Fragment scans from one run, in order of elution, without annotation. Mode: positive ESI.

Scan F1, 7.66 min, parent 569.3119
569.312 999
564.121 90
548.844 75
541.738 88
530.847 91
526.172 82
511.291 75
368.807 74
354.077 99
338.103 96
337.105 101
335.222 94
330.005 75
315.864 74
301.217 85
299.925 80
296.838 96
288.119 122
281.073 74
257.862 77
240.244 102
233.878 102
226.127 86
185.885 79
161.078 80
159.033 79
158.087 88
144.102 91

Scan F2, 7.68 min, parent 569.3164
569.314 999
567.291 104
567.152 95
502.684 126
498.858 93
497.833 97
484.901 106
473.102 118
470.055 95
454.931 99
439.029 100
425.897 122
423.934 104
402.834 114
362.819 106
344.802 99
340.395 100
324.095 95
319.843 99
305.014 104
303.914 97
295.900 91
291.197 102
284.288 95
230.066 91
226.950 108
184.891 122
169.022 132

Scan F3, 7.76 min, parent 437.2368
437.237 999
428.131 86
357.425 86
356.922 89
341.819 84
335.221 87
333.179 84
333.114 92
326.278 89
318.881 86
312.808 102
310.734 99
298.000 83
294.886 95
274.118 89
268.936 98
268.871 86
265.878 90
250.044 83
227.064 100
213.114 83
201.019 83
197.132 119
173.009 108
172.015 86
160.025 127
142.014 84
119.992 90

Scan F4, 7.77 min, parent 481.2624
481.263 999
439.142 75
437.785 84
408.359 87
401.874 92
399.733 98
388.811 98
387.089 84
385.190 69
382.787 75
378.896 93
357.016 75
337.274 99
319.975 73
319.008 73
314.939 89
304.979 87
304.944 69
298.786 74
295.203 89
266.893 72
264.883 77
254.099 155
240.084 94
228.886 82
189.066 70
158.080 80
144.998 69

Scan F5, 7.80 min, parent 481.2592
481.261 999
476.824 84
414.779 83
407.765 80
387.765 103
377.860 77
376.786 87
374.779 77
343.250 97
336.347 83
318.793 81
316.337 87
315.172 84
314.974 79
295.818 79
295.097 77
292.198 87
286.885 76
284.887 89
268.878 89
263.097 79
250.860 100
226.893 148
224.907 114
201.888 80
182.870 84
163.870 99
121.966 84

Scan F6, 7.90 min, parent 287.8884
275.159 134
248.863 131
246.863 295
237.859 121
234.164 121
232.994 127
226.892 295
218.866 252
208.881 999
205.881 142
200.869 261
198.897 170
196.895 112
190.871 702
180.887 132
173.863 148
172.862 428
171.864 176
163.918 129
162.882 240
156.868 210
152.968 125
144.014 114
135.024 127
133.826 127
130.978 131
128.898 136
48.045 114

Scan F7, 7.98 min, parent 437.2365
437.234 999
435.230 124
431.721 106
396.714 121
382.838 106
380.787 102
368.823 104
361.288 102
357.196 99
333.949 101
326.968 104
325.263 107
323.104 99
321.816 102
300.087 114
274.902 117
271.096 102
257.839 107
246.859 106
239.025 111
237.136 101
232.840 117
220.906 101
218.866 104
208.023 127
197.033 107
164.025 109
103.055 134

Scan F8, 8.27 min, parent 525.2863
525.287 999
522.935 74
484.398 75
481.375 66
472.744 63
472.433 66
453.038 61
450.330 63
449.238 61
444.167 76
435.180 87
432.122 59
429.465 71
415.411 61
412.975 69
397.015 65
373.883 66
347.187 59
322.747 60
317.047 59
309.176 59
308.076 71
275.120 81
232.929 143
230.884 68
214.919 117
204.933 63
163.003 59

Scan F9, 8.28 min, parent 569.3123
569.314 999
548.016 162
543.743 119
512.266 123
456.709 168
455.257 123
454.766 123
449.849 136
431.283 155
429.802 116
429.358 142
422.237 144
398.795 123
392.812 117
356.995 123
313.800 134
301.079 121
260.858 114
259.854 119
250.933 194
232.929 205
226.151 116
215.906 121
214.918 272
169.138 132
158.924 181
129.106 171
104.060 134

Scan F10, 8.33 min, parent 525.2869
525.285 999
521.449 119
486.802 117
476.173 106
462.697 117
459.141 192
444.173 116
435.786 122
415.006 106
405.356 122
401.320 120
399.951 114
366.018 112
356.227 106
346.872 107
324.399 125
323.076 111
298.934 107
291.961 107
269.709 109
253.093 109
240.904 116
232.926 114
214.911 151
207.124 102
202.977 114
196.978 104
188.917 176

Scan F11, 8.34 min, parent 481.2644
481.262 999
427.341 98
407.287 101
406.834 98
396.880 116
391.733 107
368.842 116
368.319 103
364.316 101
359.244 122
359.028 101
351.780 97
351.221 95
347.328 98
337.175 95
331.219 100
327.856 103
301.345 110
300.765 119
295.200 97
293.847 100
292.950 106
280.810 112
250.936 149
248.902 170
206.938 101
172.043 101
113.108 123

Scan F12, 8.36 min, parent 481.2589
481.260 999
461.291 158
435.380 134
435.085 164
425.974 129
414.795 191
413.027 120
394.034 140
382.814 124
379.837 125
345.161 124
324.367 127
324.034 124
318.856 124
316.868 173
305.917 118
274.984 125
265.910 122
261.931 131
253.055 124
250.938 122
242.087 131
237.902 149
230.887 183
223.858 131
221.054 124
201.916 127
199.110 134

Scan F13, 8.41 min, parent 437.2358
437.234 999
418.825 99
408.427 102
404.704 93
404.428 94
395.235 146
385.897 125
378.981 93
377.949 90
363.820 93
354.979 106
329.994 99
325.937 93
314.776 96
311.161 90
311.029 90
306.849 96
301.794 93
295.192 90
281.203 137
250.934 97
232.809 109
204.137 93
181.081 129
127.993 99
116.004 100
112.986 102
110.068 90

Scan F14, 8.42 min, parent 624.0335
624.036 48
622.030 999
558.014 45
541.004 26
540.005 115
477.988 60
475.994 43
455.989 67
415.975 20
393.973 26
351.961 23
331.957 44
274.929 21

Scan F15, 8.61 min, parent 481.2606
481.264 999
478.549 142
475.731 144
463.720 125
453.982 121
433.002 123
426.319 129
422.453 121
418.784 123
414.828 154
413.040 154
406.854 132
385.323 136
382.231 169
378.409 134
365.197 132
364.184 125
357.880 121
336.103 129
286.087 123
256.173 142
254.930 129
249.080 136
217.120 127
211.140 130
144.104 154
110.066 129
102.061 129

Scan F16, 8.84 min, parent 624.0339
624.031 28
622.029 999
558.018 36
540.006 153
477.988 54
455.988 28
415.972 30
413.976 39
393.969 55
289.942 24

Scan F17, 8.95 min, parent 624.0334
624.035 23
622.029 999
558.020 45
541.008 22
540.006 120
477.987 77
475.994 24
455.986 38
415.972 27
413.977 25
393.970 41
349.963 22
331.953 44

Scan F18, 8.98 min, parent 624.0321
624.026 27
622.145 31
622.029 999
558.014 63
541.008 35
540.006 138
477.990 70
475.995 51
455.984 36
415.973 34
413.980 30
393.973 36
351.962 27
331.956 20
288.932 21

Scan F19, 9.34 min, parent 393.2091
393.209 999
390.856 59
386.233 51
349.235 51
347.181 56
334.927 51
329.174 112
329.079 56
327.155 67
313.176 51
309.149 110
306.376 56
304.864 55
285.089 63
271.098 112
251.064 52
245.925 58
231.976 54
228.144 55
227.988 52
209.025 67
198.076 75
169.134 55
164.081 53
163.057 52
149.023 68
139.982 51
118.947 50

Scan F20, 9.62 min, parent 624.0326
624.029 39
622.030 999
559.024 27
558.018 55
541.007 28
540.005 167
477.988 45
475.993 42
455.986 40
413.977 26
393.971 41
351.964 22
331.953 23
290.927 22
269.934 26

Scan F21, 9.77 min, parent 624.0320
624.032 34
622.028 999
559.022 23
558.016 43
541.006 37
540.004 126
477.987 107
475.995 23
455.990 35
415.969 21
393.965 34
353.955 29
351.961 21
331.955 24
289.943 25
248.917 20

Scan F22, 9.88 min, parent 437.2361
437.235 999
435.185 79
385.202 105
362.956 80
337.168 88
308.185 79
303.118 82
302.098 80
293.972 94
286.858 121
285.137 80
285.087 77
283.078 77
280.011 99
279.024 89
259.957 85
248.049 88
212.045 89
198.804 88
182.137 102
180.998 83
176.986 99
164.836 118
155.010 80
140.067 80
129.973 94
129.099 79
129.018 85

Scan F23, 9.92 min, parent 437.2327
437.235 999
416.254 79
372.950 93
368.972 96
367.949 82
359.235 84
357.910 114
357.204 85
354.949 91
347.321 82
312.134 91
306.989 108
305.163 85
303.959 96
240.082 85
238.012 93
236.127 79
235.087 88
232.946 100
231.138 100
218.875 78
212.091 153
197.093 78
177.136 91
177.057 78
172.994 87
150.039 108
148.011 78

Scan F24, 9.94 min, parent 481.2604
481.263 999
460.226 74
415.241 69
402.357 87
394.477 69
383.667 77
376.980 68
365.213 71
352.874 94
339.300 77
313.188 77
302.952 87
294.883 69
283.150 76
257.103 98
254.099 72
253.109 77
250.063 78
239.023 90
232.925 82
215.020 69
182.011 83
181.108 68
174.102 74
172.095 131
164.915 74
158.077 68
131.054 76

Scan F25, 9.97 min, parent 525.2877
525.286 999
523.256 72
484.173 71
465.143 72
441.804 88
416.656 84
399.491 105
396.889 71
386.804 75
380.179 77
376.058 83
321.057 71
317.169 71
278.955 71
277.066 84
276.044 74
272.991 100
272.276 81
255.058 85
248.968 72
245.066 72
235.087 85
217.062 70
201.121 85
200.977 85
158.080 75
130.082 74
122.101 70

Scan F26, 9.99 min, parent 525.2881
525.287 999
523.276 98
499.289 101
490.358 109
477.306 93
465.781 101
439.138 117
408.195 93
362.786 95
361.874 92
359.239 95
343.251 98
324.722 153
318.941 93
298.944 98
281.120 104
279.140 120
271.073 92
257.109 109
256.103 95
256.068 103
251.921 96
249.146 92
242.932 92
233.067 95
215.072 104
172.093 92
135.087 93

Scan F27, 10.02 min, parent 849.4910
770.642 65
735.341 62
730.031 54
728.742 56
649.313 48
630.183 51
622.418 59
603.515 51
583.237 54
581.256 59
510.159 66
501.268 51
432.899 57
417.220 50
307.093 48
300.263 269
299.300 61
299.258 999
291.001 91
261.102 51
258.153 56
219.856 63
207.207 52
168.173 58
158.965 53
158.080 64
155.008 102
147.076 47

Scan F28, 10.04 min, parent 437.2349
437.236 999
430.854 81
375.881 89
357.737 91
353.206 80
340.997 68
332.208 78
329.081 70
314.956 72
301.094 71
296.297 78
294.081 92
279.107 75
265.058 80
249.124 68
241.043 92
230.978 90
226.101 157
219.081 82
212.958 73
211.111 81
211.007 86
172.101 83
141.844 68
131.090 75
130.088 86
116.068 85
101.057 97

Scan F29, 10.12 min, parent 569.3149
569.316 999
551.362 117
501.789 97
490.129 123
485.900 101
453.026 102
443.292 119
443.163 135
436.455 110
425.183 112
377.057 148
372.144 106
363.119 115
355.249 123
345.401 95
340.186 146
325.080 102
301.069 108
285.013 102
269.113 139
240.087 112
230.030 97
219.019 95
215.057 93
158.965 102
149.096 104
147.999 121
138.028 123

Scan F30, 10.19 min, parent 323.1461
323.146 999
321.238 81
321.201 128
317.112 84
308.030 233
297.160 84
290.020 121
283.163 90
278.021 232
251.125 243
248.033 85
245.993 88
241.092 78
236.102 88
230.990 82
230.033 84
224.112 81
215.034 85
213.050 92
212.118 99
198.020 90
167.110 88
141.007 91
117.958 82
114.060 81
109.098 101
107.087 78
49.018 81

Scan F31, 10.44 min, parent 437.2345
437.236 999
435.218 65
409.195 51
395.191 52
392.205 51
389.239 64
370.206 71
363.077 73
337.339 53
325.205 50
281.076 64
277.217 64
242.879 56
239.031 57
224.037 93
212.801 72
212.082 60
206.892 50
203.101 61
200.971 54
197.123 53
186.112 68
184.886 50
178.050 53
172.095 162
152.067 54
134.999 59
52.918 55

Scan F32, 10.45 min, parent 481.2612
481.259 999
479.247 72
470.292 56
450.836 59
423.954 50
411.353 49
398.220 50
392.237 48
375.973 56
374.175 54
365.201 51
321.231 52
301.034 61
299.281 54
297.095 56
291.189 58
269.928 50
267.127 47
253.061 53
251.095 57
247.783 60
197.134 63
181.946 50
172.100 108
168.124 59
158.197 52
149.021 52
111.115 59

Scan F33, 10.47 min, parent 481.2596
481.261 999
457.117 53
440.116 66
412.862 52
412.297 54
372.803 64
315.189 57
314.808 55
314.187 60
289.155 56
254.099 50
242.049 59
226.068 79
221.900 52
200.093 52
198.132 51
195.072 92
184.886 59
181.943 87
177.043 62
176.034 55
172.097 111
162.995 58
149.059 64
131.081 53
130.081 59
125.088 52
99.019 64

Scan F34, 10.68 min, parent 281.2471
241.194 61
219.005 60
218.863 59
211.117 68
207.115 62
200.126 59
190.873 79
168.093 78
167.998 64
151.147 62
150.026 177
149.130 94
149.022 999
148.921 72
148.117 64
138.998 73
137.132 68
135.115 132
135.045 71
134.095 73
133.100 66
123.850 72
121.028 119
111.082 66
109.102 67
101.059 66
95.085 61
93.036 73

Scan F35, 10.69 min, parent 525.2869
525.289 999
523.597 113
523.462 53
522.589 49
489.050 75
444.858 49
427.161 53
415.394 64
399.256 51
399.204 63
357.162 59
346.780 60
343.224 48
339.083 49
321.238 70
301.172 49
301.143 55
249.124 59
242.848 74
233.987 55
221.222 60
184.886 182
183.061 63
172.101 54
162.899 48
154.059 57
136.057 52
129.079 51

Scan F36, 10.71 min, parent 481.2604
481.260 999
479.253 137
405.372 68
400.810 60
367.194 70
350.250 69
347.787 69
343.220 231
341.173 82
325.166 60
321.331 75
316.970 72
315.185 84
292.198 79
258.817 69
252.878 83
249.168 78
241.141 82
240.076 148
210.015 62
199.110 78
199.003 64
198.070 60
186.020 72
173.103 59
173.075 70
172.094 137
158.084 109

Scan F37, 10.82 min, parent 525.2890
525.289 999
522.600 126
512.451 84
508.064 98
480.337 115
459.159 90
442.802 84
433.259 89
428.904 107
401.790 120
383.203 90
353.206 117
334.243 93
322.979 93
307.187 124
301.149 115
295.176 84
289.186 92
270.281 112
255.102 82
211.125 93
191.023 96
182.891 82
174.093 96
172.095 90
165.162 104
158.963 85
148.987 85

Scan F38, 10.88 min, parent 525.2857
525.287 999
523.334 89
522.597 76
494.671 74
488.035 58
478.266 66
442.856 62
439.837 59
417.260 65
400.416 58
387.245 58
359.231 56
323.022 65
311.013 56
307.989 60
307.190 60
301.139 62
291.241 58
288.972 60
242.080 65
226.178 63
184.889 78
177.170 63
172.101 66
135.084 82
133.086 64
114.028 56
107.083 60

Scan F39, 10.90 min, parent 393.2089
393.208 999
391.277 265
391.244 87
391.191 115
377.195 78
355.260 75
349.316 72
349.227 129
313.174 88
261.054 71
254.172 75
226.945 77
223.175 77
205.149 74
191.947 71
191.100 72
185.099 91
184.887 74
177.131 71
177.035 87
173.100 184
172.096 81
149.021 72
141.087 86
137.093 81
121.098 145
95.048 80
49.970 74

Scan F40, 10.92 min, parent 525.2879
525.287 999
523.601 97
523.291 57
522.597 75
521.703 61
467.778 65
460.799 56
459.810 60
459.411 59
457.742 64
431.316 70
413.662 57
390.962 53
389.804 60
389.302 54
387.247 60
350.108 56
331.820 67
321.887 63
319.269 74
243.102 67
242.833 64
231.177 55
184.889 117
173.101 66
172.100 57
158.084 66
109.105 67

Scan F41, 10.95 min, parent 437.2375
437.234 999
435.291 73
435.248 57
389.288 60
331.245 51
303.966 49
301.000 49
292.015 53
268.114 59
267.082 58
252.881 49
243.087 48
240.124 58
235.166 48
224.886 50
223.056 63
213.114 48
212.082 52
209.028 56
208.066 47
198.073 53
186.104 68
184.889 163
184.057 48
181.998 48
171.114 48
165.134 59
125.095 48

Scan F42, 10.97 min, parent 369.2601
369.261 999
352.198 67
329.236 76
328.236 122
324.141 85
321.242 81
305.225 66
301.076 69
276.209 69
275.232 67
267.257 81
262.089 73
229.090 77
223.095 78
204.100 104
200.174 72
197.137 66
184.888 134
181.161 65
176.969 67
165.127 67
158.089 80
149.138 96
144.064 65
137.121 69
137.102 69
108.071 77
96.041 92

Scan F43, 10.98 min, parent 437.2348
437.235 999
435.312 64
435.224 77
419.338 60
412.180 69
395.223 64
340.164 62
323.294 77
321.855 69
275.242 58
253.874 59
247.254 87
246.071 61
223.148 63
221.092 58
218.190 69
216.927 69
200.148 75
197.042 61
192.181 68
187.114 63
186.110 56
184.890 189
182.891 70
175.049 60
174.033 59
172.094 129
171.119 79

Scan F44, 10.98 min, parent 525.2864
525.288 999
523.353 73
523.265 121
522.583 102
371.254 92
368.803 73
363.323 75
363.228 72
346.876 69
344.850 69
284.815 120
282.097 134
271.115 70
252.876 103
249.177 80
241.086 84
208.916 81
195.094 81
191.892 70
185.892 69
184.975 69
184.885 127
172.092 72
156.947 84
134.084 77
126.983 79
125.028 86
119.003 86

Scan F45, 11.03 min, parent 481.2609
481.260 999
479.234 52
433.371 43
413.291 39
411.212 50
396.874 48
383.036 43
343.232 73
317.009 42
316.196 43
315.199 52
314.963 39
268.086 48
265.188 50
265.143 38
254.098 43
253.159 59
245.841 44
241.126 45
207.975 44
195.150 57
173.865 47
172.097 70
158.082 41
151.071 39
131.031 48
114.089 49
109.096 47

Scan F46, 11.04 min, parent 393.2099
393.208 999
391.242 56
347.273 59
300.204 59
296.102 85
288.203 57
287.171 57
256.068 79
255.057 60
243.865 63
231.208 57
215.991 57
215.057 67
211.140 56
210.044 60
205.035 58
187.106 73
186.886 56
184.885 147
178.047 70
173.138 66
172.098 161
169.022 58
167.030 54
165.088 65
163.150 60
149.023 79
61.038 63

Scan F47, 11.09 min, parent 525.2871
525.290 999
522.062 51
436.077 50
435.338 50
418.707 45
417.370 46
414.888 44
411.736 48
389.282 53
369.170 47
363.941 46
355.185 58
333.241 59
301.141 70
252.873 144
250.157 49
249.102 48
240.079 44
230.760 46
227.142 49
226.947 43
212.088 68
195.136 49
184.887 168
182.892 57
182.096 46
158.087 47
133.091 49

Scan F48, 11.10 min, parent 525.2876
525.291 999
523.658 73
459.309 74
387.249 64
385.276 81
381.369 73
381.295 63
366.201 63
360.215 63
346.776 64
332.860 71
331.031 69
327.248 63
323.233 69
322.287 73
313.216 73
301.210 76
297.932 68
253.058 64
252.872 160
239.957 94
188.146 72
184.886 123
182.894 72
164.917 103
158.968 64
148.984 76
146.910 71

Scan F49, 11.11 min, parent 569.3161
569.316 999
567.295 167
532.244 77
481.262 101
438.808 107
433.818 80
433.147 99
379.016 90
362.142 116
361.257 84
346.780 85
332.860 80
324.807 90
321.078 82
297.177 80
285.819 80
284.811 118
261.083 80
253.124 92
246.958 94
242.851 73
231.041 73
226.953 101
200.957 78
186.883 75
184.890 164
158.962 164
114.053 82

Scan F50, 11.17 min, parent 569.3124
569.314 999
567.497 88
567.293 163
525.382 88
499.328 80
431.378 92
414.333 85
372.208 83
347.776 79
317.260 88
313.891 96
299.061 80
294.875 88
291.217 94
261.153 89
226.947 111
226.875 86
187.108 77
184.888 105
175.073 108
172.093 92
165.157 94
164.920 113
163.016 85
158.964 173
149.859 89
123.115 82
90.976 88

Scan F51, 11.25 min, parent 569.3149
569.312 999
567.294 216
566.641 95
498.752 95
427.321 90
394.129 75
364.780 98
340.113 110
337.906 77
291.245 88
287.154 78
284.821 111
284.272 82
250.856 92
241.089 83
226.950 75
218.919 90
216.924 90
212.094 80
205.038 75
185.890 85
184.887 142
172.098 96
161.194 78
158.958 83
158.079 88
125.068 92
120.980 78

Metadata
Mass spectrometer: maXis
Run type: blank
Title: Cave Bacteria Metabolic Profiling
Tags: Cave Bacteria
